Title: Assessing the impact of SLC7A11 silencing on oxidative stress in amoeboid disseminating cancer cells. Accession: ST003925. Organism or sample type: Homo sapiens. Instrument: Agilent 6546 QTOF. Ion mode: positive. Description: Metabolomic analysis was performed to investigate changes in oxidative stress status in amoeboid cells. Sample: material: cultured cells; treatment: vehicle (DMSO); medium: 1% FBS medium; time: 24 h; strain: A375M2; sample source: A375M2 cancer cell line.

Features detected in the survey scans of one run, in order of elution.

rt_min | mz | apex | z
9.53 | 453.206 | 6.0e3 | -
9.53 | 113.070 | 5.5e3 | -
9.53 | 101.070 | 5.1e3 | -
9.54 | 781.975 | 1.8e4 | 2
9.54 | 202.051 | 1.4e4 | -
9.54 | 110.059 | 1.1e4 | -
9.54 | 504.202 | 9.4e3 | -
9.54 | 748.357 | 8.4e3 | 1
9.54 | 1367.212 | 7.4e3 | 1
9.54 | 139.086 | 7.2e3 | -
9.54 | 1562.941 | 7.1e3 | 1
9.54 | 155.080 | 6.5e3 | -
9.54 | 1156.305 | 6.3e3 | 1
9.54 | 1335.277 | 6.1e3 | 1
9.54 | 1352.242 | 6.0e3 | 1
9.54 | 558.510 | 5.2e3 | -
9.56 | 227.101 | 2.5e4 | -
9.56 | 773.094 | 2.5e4 | -
9.56 | 438.267 | 2.3e4 | 1
9.56 | 1313.296 | 1.2e4 | 1
9.56 | 247.109 | 1.1e4 | -
9.56 | 558.462 | 9.8e3 | 2
9.56 | 337.025 | 8.7e3 | -
9.56 | 567.360 | 8.3e3 | -
9.56 | 199.106 | 8.2e3 | -
9.56 | 558.491 | 7.1e3 | -
9.56 | 108.043 | 5.1e3 | -
9.58 | 1329.265 | 3.0e4 | 1
9.58 | 416.109 | 2.7e4 | 1
9.58 | 113.004 | 2.2e4 | -
9.58 | 655.393 | 1.7e4 | 2
9.58 | 169.096 | 1.4e4 | -
9.58 | 521.653 | 1.3e4 | 3
9.58 | 437.265 | 9.4e3 | 3
9.58 | 186.057 | 8.7e3 | -
9.58 | 1291.317 | 7.9e3 | 1
9.58 | 437.145 | 7.4e3 | -
9.58 | 213.534 | 6.7e3 | -
9.58 | 596.630 | 6.4e3 | -
9.58 | 612.100 | 5.3e3 | -
9.59 | 560.230 | 2.5e4 | -
9.59 | 289.173 | 2.4e4 | 1
9.59 | 243.168 | 2.4e4 | 1
9.59 | 583.390 | 1.5e4 | 1
9.59 | 577.154 | 1.3e4 | 2
9.59 | 559.150 | 1.0e4 | -
9.59 | 130.049 | 1.0e4 | -
9.59 | 142.031 | 8.5e3 | -
9.59 | 364.145 | 8.2e3 | -
9.59 | 1672.531 | 8.1e3 | 1
9.59 | 340.257 | 7.7e3 | -
9.59 | 1175.282 | 7.5e3 | -
9.59 | 471.082 | 6.6e3 | -
9.59 | 286.083 | 6.2e3 | -
9.59 | 522.321 | 5.5e3 | -
9.61 | 581.214 | 3.4e4 | 1
9.61 | 128.069 | 2.3e4 | -
9.61 | 261.088 | 2.2e4 | 1
9.61 | 216.121 | 1.9e4 | -
9.61 | 358.104 | 1.7e4 | 1
9.61 | 611.480 | 1.6e4 | 1
9.61 | 540.171 | 1.4e4 | 1
9.61 | 1159.318 | 1.4e4 | 1
9.61 | 410.096 | 1.1e4 | -
9.61 | 669.485 | 9.9e3 | 1
9.61 | 1040.581 | 8.9e3 | 1
9.61 | 520.795 | 7.9e3 | -
9.61 | 313.082 | 7.3e3 | -
9.61 | 277.077 | 7.0e3 | -
9.61 | 1505.227 | 6.3e3 | 1
9.61 | 184.041 | 6.2e3 | -
9.61 | 421.130 | 5.7e3 | -
9.61 | 848.263 | 5.3e3 | -
9.63 | 446.235 | 2.7e4 | 1
9.63 | 1279.769 | 2.3e4 | 1
9.63 | 427.261 | 1.8e4 | 3
9.63 | 774.092 | 1.1e4 | -
9.63 | 758.106 | 1.0e4 | 1
9.63 | 523.142 | 1.0e4 | 1
9.63 | 156.064 | 1.0e4 | -
9.63 | 584.166 | 1.0e4 | -
9.63 | 480.277 | 8.9e3 | -
9.63 | 239.083 | 8.4e3 | -
9.63 | 197.988 | 6.6e3 | -
9.63 | 1335.292 | 6.5e3 | 1
9.63 | 452.212 | 5.4e3 | -
9.63 | 170.116 | 5.4e3 | -
9.63 | 219.051 | 5.0e3 | -
9.64 | 275.565 | 1.7e4 | 2
9.64 | 405.522 | 1.3e4 | 2
9.64 | 290.579 | 1.2e4 | -
9.64 | 311.064 | 1.1e4 | -
9.64 | 326.075 | 1.0e4 | -
9.64 | 438.091 | 9.2e3 | -
9.64 | 1351.242 | 8.0e3 | -
9.64 | 411.220 | 7.3e3 | -
9.64 | 372.101 | 6.1e3 | -
9.64 | 1351.256 | 5.2e3 | -
9.64 | 490.165 | 5.1e3 | -
9.66 | 341.075 | 2.6e4 | 1
9.66 | 283.070 | 1.5e4 | -
9.66 | 948.054 | 1.3e4 | -
9.66 | 451.211 | 1.0e4 | -
9.66 | 147.090 | 9.6e3 | -
9.66 | 250.153 | 9.5e3 | -
9.66 | 284.571 | 8.0e3 | -
9.66 | 262.575 | 7.8e3 | -
9.66 | 386.549 | 5.8e3 | -
9.66 | 633.382 | 5.4e3 | 2
9.66 | 267.576 | 5.3e3 | -
9.66 | 532.198 | 5.0e3 | -
9.68 | 794.070 | 1.8e4 | 1
9.68 | 213.072 | 1.8e4 | -
9.68 | 810.037 | 1.4e4 | -
9.68 | 778.106 | 1.3e4 | 1
9.68 | 618.111 | 1.0e4 | 1
9.68 | 317.541 | 8.4e3 | -
9.68 | 986.000 | 7.4e3 | 1
9.69 | 350.205 | 1.3e4 | 2
9.69 | 624.127 | 9.5e3 | 1
9.69 | 800.089 | 6.4e3 | -
9.69 | 804.487 | 6.1e3 | -
9.69 | 397.534 | 5.2e3 | -
9.71 | 490.261 | 1.3e4 | 1
9.71 | 360.235 | 1.1e4 | -
9.71 | 372.217 | 1.0e4 | 2
9.71 | 765.408 | 1.0e4 | 1
9.71 | 501.161 | 9.3e3 | -
9.71 | 816.051 | 7.6e3 | -
9.71 | 497.231 | 6.2e3 | -
9.71 | 118.121 | 6.1e3 | -
9.71 | 323.035 | 5.1e3 | -
9.73 | 429.140 | 2.6e4 | -
9.73 | 521.304 | 2.6e4 | 1
9.73 | 251.100 | 2.4e4 | 1
9.73 | 476.303 | 9.3e3 | 1
9.73 | 662.400 | 5.7e3 | 2
9.73 | 243.144 | 5.6e3 | -
9.74 | 326.114 | 1.2e4 | -
9.76 | 246.932 | 7.7e3 | -
9.76 | 613.400 | 6.4e3 | -
9.76 | 356.142 | 5.7e3 | -
9.78 | 402.209 | 1.2e4 | 1
9.78 | 109.942 | 8.9e3 | -
9.78 | 136.930 | 8.0e3 | -
9.78 | 560.249 | 5.7e3 | -
9.79 | 116.940 | 2.4e4 | -
9.79 | 513.805 | 2.2e4 | 2
9.79 | 374.215 | 1.9e4 | 1
9.79 | 619.412 | 6.4e3 | -
9.79 | 583.391 | 5.9e3 | -
9.79 | 565.280 | 5.3e3 | -
9.81 | 1026.603 | 2.2e4 | 1
9.81 | 195.111 | 1.9e4 | -
9.81 | 215.124 | 1.6e4 | -
9.81 | 117.930 | 1.2e4 | -
9.81 | 126.126 | 7.8e3 | -
9.81 | 239.965 | 6.4e3 | -
9.81 | 118.946 | 6.0e3 | -
9.81 | 298.137 | 5.2e3 | -
9.83 | 171.098 | 5.8e3 | -
9.84 | 218.938 | 7.1e3 | -
9.84 | 112.111 | 5.8e3 | -
9.86 | 106.085 | 3.4e4 | -
9.86 | 169.096 | 1.2e4 | -
9.86 | 491.793 | 1.1e4 | 2
9.86 | 248.220 | 9.6e3 | -
9.86 | 982.577 | 6.0e3 | 1
9.88 | 495.237 | 1.3e4 | 1
9.88 | 123.116 | 1.2e4 | -
9.88 | 1018.574 | 8.5e3 | 1
9.88 | 348.113 | 7.9e3 | -
9.88 | 326.132 | 7.9e3 | -
9.88 | 269.111 | 7.2e3 | -
9.89 | 520.329 | 1.3e4 | -
9.89 | 957.557 | 6.2e3 | 1
9.89 | 326.866 | 5.5e3 | -
9.89 | 541.257 | 5.5e3 | -
9.89 | 316.209 | 5.3e3 | -
9.91 | 334.219 | 1.0e4 | -
9.91 | 253.116 | 5.9e3 | -
9.93 | 429.140 | 2.6e4 | 1
9.93 | 326.114 | 1.2e4 | -
9.93 | 596.128 | 9.1e3 | -
9.93 | 352.208 | 9.1e3 | 2
9.93 | 504.240 | 7.2e3 | -
9.93 | 596.137 | 5.8e3 | -
9.94 | 757.406 | 2.7e4 | 1
9.94 | 214.926 | 1.3e4 | -
9.94 | 196.915 | 9.8e3 | -
9.94 | 372.218 | 8.2e3 | -
9.94 | 288.178 | 6.2e3 | -
9.96 | 310.159 | 8.0e3 | -
9.96 | 110.008 | 5.4e3 | -
9.96 | 218.909 | 5.2e3 | -
9.98 | 1040.617 | 7.7e3 | 1
9.98 | 320.156 | 6.7e3 | -
9.99 | 370.158 | 2.1e4 | 1
9.99 | 284.145 | 1.6e4 | -
9.99 | 139.085 | 9.0e3 | -
9.99 | 1126.619 | 6.7e3 | 1
9.99 | 520.814 | 6.3e3 | 2
9.99 | 207.043 | 6.2e3 | -
9.99 | 563.815 | 5.5e3 | -
10.01 | 489.013 | 2.0e4 | -
10.01 | 227.100 | 1.5e4 | -
10.01 | 732.493 | 1.3e4 | 1
10.01 | 313.051 | 1.3e4 | -
10.01 | 510.993 | 1.1e4 | -
10.01 | 199.106 | 8.9e3 | -
10.01 | 247.109 | 7.5e3 | -
10.01 | 202.085 | 7.4e3 | -
10.01 | 526.959 | 7.4e3 | -
10.01 | 160.075 | 6.0e3 | -
10.01 | 202.051 | 5.6e3 | -
10.01 | 186.057 | 5.5e3 | -
10.01 | 153.065 | 5.1e3 | -
10.03 | 202.106 | 1.3e4 | -
10.03 | 438.206 | 1.1e4 | -
10.03 | 330.188 | 6.2e3 | -
10.03 | 533.303 | 6.0e3 | -
10.04 | 539.263 | 1.1e4 | 1
10.04 | 267.118 | 9.6e3 | -
10.06 | 564.354 | 1.4e4 | -
10.06 | 453.340 | 1.3e4 | -
10.06 | 585.284 | 5.6e3 | -
10.08 | 712.409 | 1.4e4 | 2
10.08 | 509.004 | 1.2e4 | -
10.08 | 712.909 | 1.1e4 | 2
10.08 | 647.019 | 9.7e3 | -
10.08 | 392.145 | 7.1e3 | -
10.09 | 183.147 | 3.2e4 | -
10.09 | 579.233 | 3.0e4 | -
10.09 | 113.070 | 2.7e4 | -
10.09 | 551.234 | 2.7e4 | 1
10.09 | 835.370 | 2.4e4 | -
10.09 | 169.132 | 2.0e4 | -
10.09 | 144.064 | 2.0e4 | -
10.09 | 198.951 | 2.0e4 | -
10.09 | 493.037 | 1.9e4 | 1
10.09 | 482.232 | 1.9e4 | 1
10.09 | 183.111 | 1.8e4 | -
10.09 | 158.116 | 1.8e4 | -
10.09 | 458.153 | 1.8e4 | 1
10.09 | 557.249 | 1.6e4 | -
10.09 | 325.122 | 1.3e4 | 1
10.09 | 188.028 | 1.2e4 | -
10.09 | 573.216 | 1.2e4 | -
10.09 | 341.099 | 1.2e4 | -
10.09 | 141.065 | 1.1e4 | -
10.09 | 727.196 | 1.1e4 | -
10.09 | 749.176 | 1.1e4 | -
10.09 | 138.090 | 1.0e4 | -
10.09 | 317.084 | 8.2e3 | -
10.09 | 455.079 | 7.9e3 | -
10.09 | 668.998 | 7.6e3 | -
10.09 | 1423.807 | 7.0e3 | 1
10.09 | 334.113 | 6.8e3 | -
10.09 | 176.064 | 5.8e3 | -
10.09 | 211.386 | 5.7e3 | -
10.09 | 246.131 | 5.7e3 | -
10.09 | 239.137 | 5.7e3 | -
10.09 | 771.161 | 5.7e3 | -
10.09 | 425.052 | 5.5e3 | -
10.09 | 281.078 | 5.4e3 | -
10.09 | 171.112 | 5.1e3 | -
10.11 | 125.070 | 2.2e4 | -
10.11 | 290.193 | 1.4e4 | -
10.11 | 251.100 | 1.4e4 | -
10.11 | 363.081 | 9.1e3 | -
10.11 | 457.069 | 6.0e3 | -
10.13 | 439.122 | 1.6e4 | -
10.13 | 190.179 | 1.6e4 | -
10.13 | 952.401 | 1.1e4 | 3
10.13 | 142.158 | 8.1e3 | -
10.13 | 859.663 | 6.7e3 | -
10.13 | 1071.340 | 6.4e3 | -
10.14 | 857.464 | 2.2e4 | -
10.14 | 779.514 | 1.9e4 | -
10.14 | 857.564 | 1.8e4 | -
10.14 | 857.262 | 1.8e4 | 2
10.14 | 952.514 | 1.6e4 | -
10.14 | 779.333 | 1.3e4 | -
10.14 | 857.165 | 1.1e4 | 2
10.14 | 1224.520 | 9.3e3 | -
10.14 | 1071.325 | 8.9e3 | 2
10.14 | 714.472 | 8.0e3 | 3
10.14 | 1071.703 | 7.9e3 | -
10.14 | 954.956 | 7.4e3 | -
10.14 | 714.561 | 7.2e3 | 3
10.14 | 955.067 | 7.1e3 | -
10.14 | 859.865 | 7.0e3 | -
10.14 | 781.790 | 7.0e3 | -
10.14 | 859.762 | 7.0e3 | -
10.14 | 132.067 | 6.8e3 | -
10.14 | 1074.324 | 6.7e3 | -
10.14 | 857.064 | 6.5e3 | -
10.14 | 859.463 | 6.4e3 | -
10.14 | 1071.955 | 6.4e3 | -
10.14 | 859.560 | 5.9e3 | -
10.14 | 1224.661 | 5.8e3 | -
10.14 | 779.240 | 5.6e3 | -
10.14 | 1071.940 | 5.2e3 | -
10.16 | 743.426 | 3.2e4 | 1
10.16 | 779.697 | 1.7e4 | -
10.16 | 779.606 | 1.7e4 | -
10.16 | 779.788 | 1.6e4 | -
10.16 | 330.225 | 1.4e4 | -
10.16 | 372.217 | 1.3e4 | 2
10.16 | 1071.581 | 1.3e4 | -
10.16 | 952.847 | 1.2e4 | -
10.16 | 714.640 | 1.2e4 | -
10.16 | 1071.452 | 1.1e4 | -
10.16 | 428.258 | 1.1e4 | -
10.16 | 714.723 | 1.1e4 | -
10.16 | 857.863 | 8.7e3 | -
10.16 | 1071.562 | 8.4e3 | -
10.16 | 781.604 | 8.0e3 | -
10.16 | 779.879 | 7.5e3 | -
10.16 | 1224.506 | 7.4e3 | -
10.16 | 1224.367 | 6.8e3 | -
10.16 | 781.512 | 6.3e3 | -
10.16 | 830.418 | 6.0e3 | -
10.16 | 781.695 | 5.7e3 | -
10.16 | 996.604 | 5.4e3 | -
10.16 | 830.504 | 5.3e3 | -
10.16 | 952.298 | 5.2e3 | 3
10.16 | 766.772 | 5.1e3 | -
10.16 | 1106.998 | 5.1e3 | -
10.18 | 857.365 | 2.1e4 | -
10.18 | 779.423 | 1.5e4 | -
10.18 | 318.162 | 1.4e4 | -
10.18 | 123.116 | 9.7e3 | -
10.18 | 952.286 | 9.6e3 | 3
10.18 | 714.554 | 7.1e3 | 3
10.18 | 830.341 | 6.1e3 | 3
10.18 | 952.180 | 5.8e3 | 1
10.18 | 954.852 | 5.4e3 | -
10.18 | 905.904 | 5.0e3 | -
10.19 | 869.868 | 1.1e4 | -
10.19 | 608.381 | 9.7e3 | -
10.19 | 830.586 | 8.8e3 | -
10.19 | 583.289 | 8.7e3 | -
10.19 | 791.154 | 7.7e3 | -
10.19 | 300.215 | 7.6e3 | -
10.19 | 790.786 | 7.1e3 | -
10.19 | 766.695 | 6.8e3 | -
10.19 | 725.229 | 6.7e3 | -
10.19 | 1086.952 | 6.6e3 | -
10.19 | 905.822 | 5.6e3 | -
10.19 | 629.309 | 5.3e3 | -
10.21 | 790.883 | 1.8e4 | -
10.21 | 790.974 | 1.5e4 | -
10.21 | 195.111 | 1.4e4 | -
10.21 | 791.065 | 1.3e4 | -
10.21 | 869.767 | 1.3e4 | 2
10.21 | 790.793 | 1.2e4 | -
10.21 | 869.966 | 1.2e4 | -
10.21 | 966.521 | 9.5e3 | -
10.21 | 966.626 | 9.2e3 | -
10.21 | 1087.210 | 8.2e3 | -
10.21 | 312.153 | 8.2e3 | -
10.21 | 966.411 | 8.1e3 | 3
10.21 | 1087.075 | 7.2e3 | -
10.21 | 790.703 | 6.3e3 | -
10.21 | 1087.089 | 5.7e3 | 2
10.21 | 264.045 | 5.2e3 | -
10.21 | 725.143 | 5.2e3 | -
10.23 | 372.150 | 2.5e4 | -
10.23 | 110.974 | 1.5e4 | -
10.23 | 869.775 | 1.3e4 | -
10.23 | 725.059 | 8.9e3 | -
10.23 | 841.092 | 8.0e3 | -
10.23 | 840.919 | 7.8e3 | -
10.23 | 869.665 | 7.6e3 | 2
10.23 | 776.391 | 7.6e3 | -
10.23 | 790.695 | 7.1e3 | -
10.23 | 295.106 | 6.7e3 | -
10.23 | 966.294 | 6.1e3 | 3
10.23 | 870.370 | 5.2e3 | -
10.23 | 724.974 | 5.2e3 | -
10.24 | 112.111 | 3.0e4 | -
10.24 | 220.933 | 2.1e4 | -
10.24 | 183.148 | 1.9e4 | -
10.24 | 158.116 | 1.7e4 | -
10.24 | 551.234 | 1.7e4 | -
10.24 | 579.233 | 1.5e4 | -
10.24 | 141.101 | 1.3e4 | -
10.24 | 509.004 | 1.2e4 | -
10.24 | 515.020 | 1.0e4 | -
10.24 | 727.196 | 9.5e3 | -
10.24 | 455.080 | 9.0e3 | -
10.24 | 841.004 | 8.3e3 | -
10.24 | 776.468 | 8.3e3 | -
10.24 | 840.838 | 7.9e3 | 3
10.24 | 776.315 | 7.7e3 | -
10.24 | 114.054 | 7.5e3 | -
10.24 | 917.366 | 7.0e3 | -
10.24 | 309.128 | 6.9e3 | -
10.24 | 917.280 | 6.8e3 | -
